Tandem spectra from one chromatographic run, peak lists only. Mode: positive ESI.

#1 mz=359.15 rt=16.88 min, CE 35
Main peaks (>25%): 339.19	341.14
Other peaks (<25%): 225.10	342.08

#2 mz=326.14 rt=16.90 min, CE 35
Main peaks (>25%): 290.94
Other peaks (<25%): 231.00	249.07	273.03	292.08

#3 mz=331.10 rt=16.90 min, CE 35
Main peaks (>25%): 287.20
Other peaks (<25%): 227.22	245.26	271.08

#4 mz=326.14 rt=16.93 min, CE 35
Main peaks (>25%): 290.91
Other peaks (<25%): 105.05	231.03	248.98	273.06	291.95

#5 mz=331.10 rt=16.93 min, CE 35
Main peaks (>25%): 287.20
Other peaks (<25%): 227.22	245.18	271.16

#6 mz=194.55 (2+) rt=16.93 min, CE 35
Main peaks (>25%): 174.07	182.89
Other peaks (<25%): 138.19

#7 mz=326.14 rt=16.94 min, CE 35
Main peaks (>25%): 291.95
Other peaks (<25%): 105.04	230.92	232.10	249.02	250.17	274.06	291.15	309.21

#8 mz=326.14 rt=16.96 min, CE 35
Main peaks (>25%): 290.90
Other peaks (<25%): 105.01	231.01	249.13	273.07	291.98

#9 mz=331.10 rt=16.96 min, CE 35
Main peaks (>25%): 287.19
Other peaks (<25%): 227.14	245.14	271.19

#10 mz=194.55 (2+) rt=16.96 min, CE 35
Main peaks (>25%): 174.07	182.92
Other peaks (<25%): 138.07

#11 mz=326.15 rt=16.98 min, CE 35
Main peaks (>25%): 290.96
Other peaks (<25%): 105.01	230.98	249.00	273.09	290.32	291.92

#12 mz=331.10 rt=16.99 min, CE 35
Main peaks (>25%): 287.15
Other peaks (<25%): 227.10	245.15	271.05

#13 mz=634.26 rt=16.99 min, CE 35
Main peaks (>25%): 431.33	479.75	487.39	488.45	500.79	513.26	572.77	590.46	614.30	615.65	616.48	617.35	622.92	624.09	625.49
Other peaks (<25%): 306.50	326.06	347.97	355.45	414.81	472.24	502.50	511.63	518.32	520.43	521.29	542.52	550.46	560.82	588.08	589.28	592.60	596.24	600.97	604.89	611.41

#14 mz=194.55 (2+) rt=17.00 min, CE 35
Main peaks (>25%): 174.04	182.87
Other peaks (<25%): 138.08

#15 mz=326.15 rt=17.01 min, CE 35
Main peaks (>25%): 290.87
Other peaks (<25%): 104.93	230.92	248.93	273.02	291.98

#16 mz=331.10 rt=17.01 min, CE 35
Main peaks (>25%): 287.20
Other peaks (<25%): 227.22	245.13	271.08

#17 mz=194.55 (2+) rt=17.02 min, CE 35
Main peaks (>25%): 174.03	182.82
Other peaks (<25%): 138.09

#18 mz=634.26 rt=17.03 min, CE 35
Main peaks (>25%): 348.43	400.36	458.58	465.09	479.85	502.22	512.85	533.76	537.15	542.27	544.78	552.13	572.46	574.23	588.12	590.49	602.39	612.91	614.18	616.22	625.07
Other peaks (<25%): 339.41	425.98	469.14	472.08	482.23	488.42	524.38	526.38	548.17	561.48	571.55	578.61	580.82	589.76	609.31

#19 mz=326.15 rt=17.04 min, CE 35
Main peaks (>25%): 290.95
Other peaks (<25%): 230.99	248.94	273.04	291.94

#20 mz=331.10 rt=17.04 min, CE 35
Main peaks (>25%): 287.21
Other peaks (<25%): 227.21	245.14	269.26	271.20

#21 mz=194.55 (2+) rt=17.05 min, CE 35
Main peaks (>25%): 138.09	174.00	182.87
Other peaks (<25%): 191.85

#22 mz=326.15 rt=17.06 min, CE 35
Main peaks (>25%): 292.10
Other peaks (<25%): 231.27	232.16	249.24	250.01	274.11	281.05	284.10	291.16	309.18	310.25	318.17

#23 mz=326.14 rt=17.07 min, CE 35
Main peaks (>25%): 290.91
Other peaks (<25%): 104.97	231.00	248.90	273.05	291.97

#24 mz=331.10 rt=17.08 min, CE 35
Main peaks (>25%): 287.13
Other peaks (<25%): 227.20	245.23	271.00	313.07

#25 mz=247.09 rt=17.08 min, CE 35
Main peaks (>25%): 144.12	229.16

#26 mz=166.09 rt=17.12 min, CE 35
Main peaks (>25%): 120.04
Other peaks (<25%): 123.98	149.07

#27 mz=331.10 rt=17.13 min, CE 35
Main peaks (>25%): 287.16
Other peaks (<25%): 227.15	245.25	271.13	285.07	311.22	313.07	314.13	322.04

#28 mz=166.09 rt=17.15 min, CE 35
Main peaks (>25%): 120.08
Other peaks (<25%): 124.09	149.03

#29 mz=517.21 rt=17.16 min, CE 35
Main peaks (>25%): 356.11	485.14	499.18
Other peaks (<25%): 174.03	212.24	272.05	274.08	289.19	306.14	324.17	375.17	385.27	467.19	498.39	500.26

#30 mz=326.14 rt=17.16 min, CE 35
Main peaks (>25%): 290.96
Other peaks (<25%): 230.98	249.00	273.10	308.22	309.16	317.05

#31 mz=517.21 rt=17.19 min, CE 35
Main peaks (>25%): 356.13	485.18	499.12
Other peaks (<25%): 173.99	272.21	274.23	289.16	306.10	324.18	343.26	375.27	385.11	467.15	498.35	500.13

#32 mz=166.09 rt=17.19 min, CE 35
Main peaks (>25%): 120.04
Other peaks (<25%): 149.05

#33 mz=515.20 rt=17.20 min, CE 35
Main peaks (>25%): 354.15	483.28	497.07
Other peaks (<25%): 272.13	274.31	287.18	304.12	306.15	322.15	341.20	353.46	356.14	373.15	383.22	471.31	482.66	495.24	498.20

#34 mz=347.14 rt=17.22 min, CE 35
Main peaks (>25%): 329.19
Other peaks (<25%): 347.23

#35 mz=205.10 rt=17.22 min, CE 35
Main peaks (>25%): 188.06

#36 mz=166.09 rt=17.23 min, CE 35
Main peaks (>25%): 120.08
Other peaks (<25%): 148.97

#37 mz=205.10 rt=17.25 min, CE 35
Main peaks (>25%): 188.12
Other peaks (<25%): 189.11

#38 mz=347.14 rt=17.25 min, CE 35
Main peaks (>25%): 329.24
Other peaks (<25%): 347.15

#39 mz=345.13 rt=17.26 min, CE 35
Main peaks (>25%): 327.20
Other peaks (<25%): 345.23

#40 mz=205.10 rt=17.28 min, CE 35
Main peaks (>25%): 188.10
Other peaks (<25%): 189.11

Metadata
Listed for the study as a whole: Medicago truncatula, blank sample
MS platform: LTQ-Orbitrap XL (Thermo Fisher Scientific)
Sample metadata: cultivar: Jemalong A17; tissue: shoot; treatment: 18O-labeled
Study: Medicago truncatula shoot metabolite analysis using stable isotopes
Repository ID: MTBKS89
